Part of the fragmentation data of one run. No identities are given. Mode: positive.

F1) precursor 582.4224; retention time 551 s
strong (>30%): 524.4433 565.4611
medium (5-30%): 283.3080
weak (<5%): 526.3644

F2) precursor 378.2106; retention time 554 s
strong (>30%): 360.3600 361.1773 113.0856 97.0455 248.2294 157.1450 123.0625 115.1528 141.0777
medium (5-30%): 111.1415 101.0498 343.3213 318.1184 342.4253 85.1095 137.1803 109.1228 131.1115 125.0656 320.3057 332.3549 171.1307

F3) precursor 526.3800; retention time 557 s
strong (>30%): 184.0729 104.1066 185.0766
medium (5-30%): 526.3759 186.0773 105.1098 508.3656
weak (<5%): 343.3111

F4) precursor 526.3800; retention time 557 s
strong (>30%): 508.4159 507.4445
medium (5-30%): 184.0670 185.0864 526.3788
weak (<5%): 186.0283 506.5015 509.3757

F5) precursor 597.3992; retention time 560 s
strong (>30%): 219.2007
medium (5-30%): 580.4290 579.7765
weak (<5%): 579.0070 524.3261 203.1852

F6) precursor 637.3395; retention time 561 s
strong (>30%): 637.3406 353.1870 581.2808
medium (5-30%): 525.2192 165.0308 297.1244 241.0620
weak (<5%): 525.1484 239.0830 229.0985 393.0863

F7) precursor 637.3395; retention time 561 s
strong (>30%): 581.3041
medium (5-30%): 353.2198
weak (<5%): 525.2579 581.9391

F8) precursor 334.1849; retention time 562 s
strong (>30%): 317.2008 316.2942
medium (5-30%): 101.0864 167.0805 171.1026 115.0583 299.1808 97.0635 113.0470 169.1691 111.0766 123.0453 204.2119 215.2433 109.0655 99.1379 149.0506 141.1179 274.1748 187.1270 131.1361 276.2500

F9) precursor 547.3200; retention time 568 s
strong (>30%): 488.2823 104.1066 487.2775
medium (5-30%): 105.1096 146.9818 255.1197 529.4221 487.4128
weak (<5%): 123.0415 133.0852 97.0646 123.0804 95.0847 459.3817 528.5148 528.3959 309.2761 266.8702 181.0827 389.9121 99.0432 263.1000

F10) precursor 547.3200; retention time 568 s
strong (>30%): 529.4101 487.3388 530.3318
medium (5-30%): 528.5552 488.3602 417.3125 489.3516 512.3730 459.4789 511.3345 503.4649 501.4036 473.2922 485.4828 309.2461 471.2992 361.2340 433.3197 447.3596
weak (<5%): 443.3514 475.1956 415.2983

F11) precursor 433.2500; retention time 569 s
strong (>30%): 415.3430 416.2055
medium (5-30%): 397.3478 373.2330 375.2341 414.3483 389.3030 319.1772 303.1316 345.1588
weak (<5%): 387.3010 322.9776 289.1755 321.1103 333.2402 405.3745 398.2912 279.1797 371.3130 293.2107 127.0720 335.3321

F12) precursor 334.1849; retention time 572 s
strong (>30%): 317.1871 316.2018 171.1288 101.0907 97.1157
medium (5-30%): 169.1387 99.1217 157.1049 149.1384 115.1529 299.2460 274.2693 113.1543 109.1203 141.1789 215.2391 167.1481 127.1709 270.7101 243.1899 137.1329 175.0210

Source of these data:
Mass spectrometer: LTQ Velos ETD
Preparation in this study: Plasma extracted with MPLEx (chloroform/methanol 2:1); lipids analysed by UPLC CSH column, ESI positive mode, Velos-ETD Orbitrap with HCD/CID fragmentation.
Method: LC-MS/MS lipidomics, positive mode
Run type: pooled QC
Project: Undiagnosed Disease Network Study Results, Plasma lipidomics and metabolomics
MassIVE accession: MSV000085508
